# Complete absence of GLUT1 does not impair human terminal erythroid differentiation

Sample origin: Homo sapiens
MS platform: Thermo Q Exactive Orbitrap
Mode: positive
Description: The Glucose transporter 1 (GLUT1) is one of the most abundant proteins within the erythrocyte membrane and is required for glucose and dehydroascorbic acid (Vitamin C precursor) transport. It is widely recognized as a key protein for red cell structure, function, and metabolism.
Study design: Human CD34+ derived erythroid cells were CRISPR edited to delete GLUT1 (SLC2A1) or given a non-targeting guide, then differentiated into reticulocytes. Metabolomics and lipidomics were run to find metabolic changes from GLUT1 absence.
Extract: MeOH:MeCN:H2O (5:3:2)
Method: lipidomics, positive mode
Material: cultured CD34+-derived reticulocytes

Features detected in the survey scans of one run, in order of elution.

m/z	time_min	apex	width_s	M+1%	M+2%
175.985	4.28	2.4e4	10	-	-
282.170	4.28	2.4e4	9	-	-
252.131	4.28	2.1e4	9	-	-
419.226	4.30	8.5e4	78	-	-
171.102	4.30	6.9e4	97	-	-
183.078	4.30	6.7e4	112	-	-
193.122	4.30	6.3e4	91	-	-
229.143	4.30	5.8e4	89	-	-
235.169	4.30	4.5e4	98	-	-
255.159	4.30	4.4e4	94	-	-
225.148	4.30	4.3e4	86	-	-
285.170	4.30	3.6e4	87	-	-
468.265	4.30	3.5e4	81	-	-
243.123	4.30	3.5e4	65	-	-
499.246	4.30	3.1e4	85	-	-
464.373	4.30	3.0e4	77	-	-
430.244	4.30	2.9e4	89	-	-
180.138	4.30	2.8e4	65	-	-
153.055	4.30	2.8e4	29	-	-
191.143	4.30	2.2e4	9	-	-
269.175	4.32	4.6e4	87	-	-
420.319	4.32	4.6e4	103	-	-
172.097	4.32	2.5e4	34	-	-
320.170	4.32	2.4e4	17	-	-
213.159	4.32	2.4e4	10	-	-
257.139	4.34	3.4e4	77	-	-
259.190	4.34	2.3e4	16	-	-
256.154	4.34	2.2e4	8	-	-
192.074	4.37	5.2e4	107	-	-
187.096	4.37	3.4e4	84	-	-
193.086	4.37	2.7e4	59	-	-
234.134	4.37	2.6e4	14	-	-
248.050	4.39	4.7e4	76	-	-
493.258	4.39	3.9e4	84	-	-
195.186	4.39	2.7e4	72	-	-
285.206	4.39	2.6e4	20	-	-
702.399	4.41	4.0e4	81	-	-
450.248	4.41	3.9e4	84	-	-
420.264	4.41	3.7e4	90	-	-
270.170	4.41	3.0e4	9	-	-
528.321	4.41	2.5e4	18	-	-
346.186	4.41	2.5e4	9	-	-
325.164	4.41	2.2e4	22	-	-
198.149	4.43	5.8e4	86	-	-
215.128	4.43	5.7e4	87	-	-
435.142	4.43	4.4e4	47	-	-
186.995	4.43	4.3e4	34	-	-
253.180	4.43	3.9e4	103	-	-
269.138	4.43	3.8e4	86	-	-
295.190	4.43	3.3e4	93	-	-
306.155	4.43	3.3e4	72	-	-
353.341	4.43	3.0e4	85	-	-
245.056	4.43	2.9e4	55	-	-
281.138	4.43	2.8e4	59	-	-
283.175	4.43	2.7e4	12	-	-
273.133	4.43	2.7e4	23	-	-
263.237	4.43	2.6e4	73	-	-
128.107	4.43	2.5e4	13	-	-
266.175	4.43	2.4e4	7	-	-
159.042	4.43	2.4e4	25	-	-
225.196	4.45	8.7e4	102	-	-
202.092	4.45	7.9e4	48	-	-
208.118	4.45	7.3e4	78	-	-
179.107	4.45	6.8e4	86	-	-
149.060	4.45	4.8e4	104	-	-
213.112	4.45	4.4e4	86	-	-
147.157	4.45	4.0e4	110	-	-
163.112	4.45	3.8e4	94	-	-
243.159	4.45	3.2e4	76	-	-
315.180	4.45	3.2e4	69	-	-
267.195	4.45	3.0e4	87	-	-
257.211	4.45	2.8e4	78	-	-
316.212	4.45	2.7e4	21	-	-
267.123	4.45	2.6e4	12	-	-
240.123	4.45	2.6e4	22	-	-
241.107	4.45	2.5e4	57	-	-
227.128	4.47	7.4e4	90	-	-
231.068	4.47	5.5e4	60	-	-
251.047	4.47	4.0e4	99	-	-
295.227	4.47	3.8e4	102	-	-
316.175	4.47	3.0e4	61	-	-
153.055	4.47	2.7e4	18	-	-
147.117	4.47	2.4e4	13	-	-
376.231	4.50	4.9e4	61	-	-
170.165	4.50	4.3e4	95	-	-
401.232	4.50	3.3e4	82	-	-
307.190	4.50	3.1e4	80	-	-
339.180	4.50	3.1e4	73	-	-
399.249	4.50	2.4e4	9	-	-
182.118	4.50	2.4e4	7	-	-
212.037	4.52	1.0e5	65	-	-
181.122	4.52	6.6e4	108	-	-
190.107	4.52	6.1e4	78	-	-
415.211	4.52	4.5e4	87	-	-
218.010	4.52	3.9e4	98	-	-
416.155	4.52	3.1e4	34	-	-
252.131	4.52	3.1e4	14	-	-
199.017	4.52	3.1e4	10	-	-
265.216	4.52	2.9e4	67	-	-
355.285	4.52	2.8e4	34	-	-
254.175	4.52	2.7e4	68	-	-
252.020	4.52	2.7e4	21	-	-
132.143	4.52	2.6e4	7	-	-
135.117	4.52	2.6e4	12	-	-
277.285	4.52	2.5e4	17	-	-
237.148	4.54	4.0e4	81	-	-
157.086	4.54	3.7e4	91	-	-
332.207	4.54	2.8e4	22	-	-
245.138	4.54	2.7e4	64	-	-
250.144	4.54	2.6e4	60	-	-
173.117	4.54	2.4e4	23	-	-
177.127	4.56	4.6e4	93	-	-
362.217	4.56	3.6e4	84	-	-
374.217	4.56	3.4e4	80	-	-
394.243	4.56	3.2e4	14	-	-
139.039	4.56	3.2e4	30	-	-
295.154	4.56	3.1e4	78	-	-
299.185	4.56	2.9e4	73	-	-
244.154	4.56	2.8e4	40	-	-
321.206	4.56	2.7e4	26	-	-
311.222	4.56	2.6e4	46	-	-
348.202	4.58	4.7e4	76	-	-
181.170	4.58	4.1e4	106	-	-
311.185	4.58	4.1e4	102	-	-
643.346	4.58	4.0e4	81	-	-
200.128	4.58	3.4e4	84	-	-
255.123	4.58	3.2e4	69	-	-
172.097	4.58	2.8e4	13	-	-
302.196	4.58	2.7e4	67	-	-
506.082	4.58	2.7e4	23	-	-
194.154	4.58	2.5e4	16	-	-
401.159	4.58	2.4e4	22	-	-
287.149	4.58	2.4e4	18	-	-
137.096	4.60	7.9e4	94	-	-
262.150	4.60	5.7e4	46	-	-
185.117	4.60	5.2e4	86	-	-
283.154	4.60	5.0e4	85	-	-
436.341	4.60	4.9e4	38	-	-
274.165	4.60	4.8e4	89	-	-
304.175	4.60	4.2e4	80	-	-
156.138	4.60	4.1e4	97	-	-
171.065	4.60	3.5e4	78	-	-
257.168	4.60	3.4e4	93	-	-
290.269	4.60	3.4e4	102	-	-
546.400	4.60	2.7e4	18	-	-
502.235	4.60	2.7e4	16	-	-
239.200	4.60	2.6e4	9	-	-
270.170	4.60	2.6e4	13	-	-
151.097	4.60	2.5e4	17	-	-
140.107	4.60	2.4e4	23	-	-
320.170	4.60	2.1e4	8	-	-
193.006	4.63	1.4e5	65	-	-
204.020	4.63	1.3e5	76	-	-
265.143	4.63	7.1e4	104	-	-
210.084	4.63	6.1e4	111	-	-
230.024	4.63	4.7e4	69	-	-
201.112	4.63	4.5e4	84	-	-
136.084	4.63	4.4e4	85	-	-
341.196	4.63	4.3e4	84	-	-
313.164	4.63	3.8e4	81	-	-
267.172	4.63	3.3e4	100	-	-
505.083	4.63	3.2e4	48	-	-
168.158	4.63	3.1e4	103	-	-
383.221	4.63	2.7e4	50	-	-
234.134	4.63	2.7e4	16	-	-
165.127	4.63	2.6e4	70	-	-
308.185	4.63	2.5e4	13	-	-
401.195	4.63	2.5e4	9	-	-
376.187	4.63	2.4e4	17	-	-
762.456	4.63	2.3e4	10	-	-
271.190	4.65	3.3e4	84	-	-
212.128	4.65	3.0e4	85	-	-
424.363	4.65	2.7e4	27	-	-
479.284	4.65	2.6e4	10	-	-
464.952	4.65	2.4e4	21	-	-
236.164	4.65	2.3e4	7	-	-
212.164	4.65	2.2e4	14	-	-
223.133	4.67	4.8e4	87	-	-
392.228	4.67	4.0e4	82	-	-
309.170	4.67	3.0e4	73	-	-
245.139	4.69	2.6e4	13	-	-
416.156	4.69	2.3e4	8	-	-
163.075	4.71	7.2e4	109	-	-
288.066	4.71	7.2e4	65	-	-
390.212	4.71	3.3e4	78	-	-
257.211	4.71	2.9e4	7	-	-
216.123	4.71	2.9e4	59	-	-
422.253	4.71	2.6e4	21	-	-
396.228	4.73	1.5e5	82	-	-
209.201	4.73	8.3e4	117	-	-
469.092	4.73	7.3e4	46	-	-
678.363	4.73	6.3e4	86	43	-
470.090	4.73	5.3e4	48	-	-
225.209	4.76	1.5e5	64	-	-
256.184	4.76	8.1e4	151	-	-
227.206	4.76	5.5e4	60	-	-
332.331	4.76	5.5e4	20	-	-
471.088	4.76	4.6e4	46	-	-
166.086	4.76	4.3e4	94	-	-
213.191	4.76	3.7e4	52	-	-
343.295	4.76	3.7e4	55	-	-
451.119	4.76	3.6e4	33	-	-
298.347	4.76	3.6e4	102	-	-
164.092	4.76	2.8e4	29	-	-
263.160	4.78	1.4e5	6	-	-
279.148	4.78	1.4e5	6	-	-
236.072	4.78	1.4e5	5	-	-
206.992	4.78	1.3e5	5	-	-
211.193	4.78	1.2e5	56	-	-
180.102	4.78	9.9e4	52	-	-
208.991	4.78	9.7e4	5	-	-
216.981	4.78	9.6e4	8	-	-
226.023	4.78	9.4e4	5	-	-
260.154	4.78	8.7e4	6	-	-
179.048	4.78	8.0e4	9	-	-
263.092	4.78	7.6e4	7	-	-
255.103	4.78	7.1e4	4	-	-
163.968	4.78	6.9e4	5	-	-
236.012	4.78	6.7e4	7	-	-
279.183	4.78	5.6e4	9	-	-
277.169	4.78	4.8e4	5	-	-
175.955	4.78	4.8e4	7	-	-
277.285	4.78	4.4e4	6	-	-
176.983	4.78	3.1e4	6	-	-
200.096	4.80	1.4e5	6	-	-
158.972	4.80	1.3e5	8	-	-
221.222	4.80	1.3e5	6	-	-
217.111	4.80	1.2e5	5	-	-
219.127	4.80	1.1e5	6	-	-
160.007	4.80	1.1e5	6	-	-
142.991	4.80	9.4e4	6	-	-
211.012	4.80	8.5e4	6	-	-
217.012	4.80	8.1e4	40	-	-
184.018	4.80	7.3e4	6	-	-
237.063	4.80	7.1e4	5	-	-
216.017	4.80	7.1e4	6	-	-
205.111	4.80	7.0e4	6	-	-
368.425	4.80	6.6e4	8	-	-
215.983	4.80	6.0e4	9	-	-
241.086	4.80	5.8e4	5	-	-
136.112	4.80	5.5e4	89	-	-
186.080	4.80	5.5e4	6	-	-
236.043	4.80	5.0e4	40	-	-
144.983	4.80	2.1e4	8	-	-
202.994	4.82	1.4e5	6	-	-
239.978	4.82	9.7e4	5	-	-
143.981	4.82	9.1e4	6	-	-
176.997	4.82	8.7e4	5	-	-
175.985	4.82	8.5e4	6	-	-
159.970	4.82	8.3e4	6	-	-
193.191	4.82	8.2e4	5	-	-
380.183	4.82	6.2e4	6	-	-
398.194	4.82	5.2e4	5	-	-
127.123	4.82	5.0e4	73	-	-
129.102	4.82	4.4e4	4	-	-
431.388	4.84	1.5e5	5	-	-
231.218	4.84	1.1e5	4	-	-
280.954	4.84	9.6e4	5	-	-
145.097	4.84	5.3e4	4	-	-
142.939	4.84	5.3e4	4	-	-
249.205	4.84	5.0e4	4	-	-
782.569	4.84	4.7e4	6	-	-
362.957	4.84	4.5e4	5	-	-
377.276	4.86	3.0e4	5	-	-
268.998	4.89	1.4e5	9	-	-
226.988	4.89	5.7e4	6	-	-
205.065	4.89	5.7e4	6	-	-
265.123	4.89	5.3e4	6	-	-
275.110	4.89	1.9e4	5	-	-
261.110	4.89	1.5e4	5	-	-
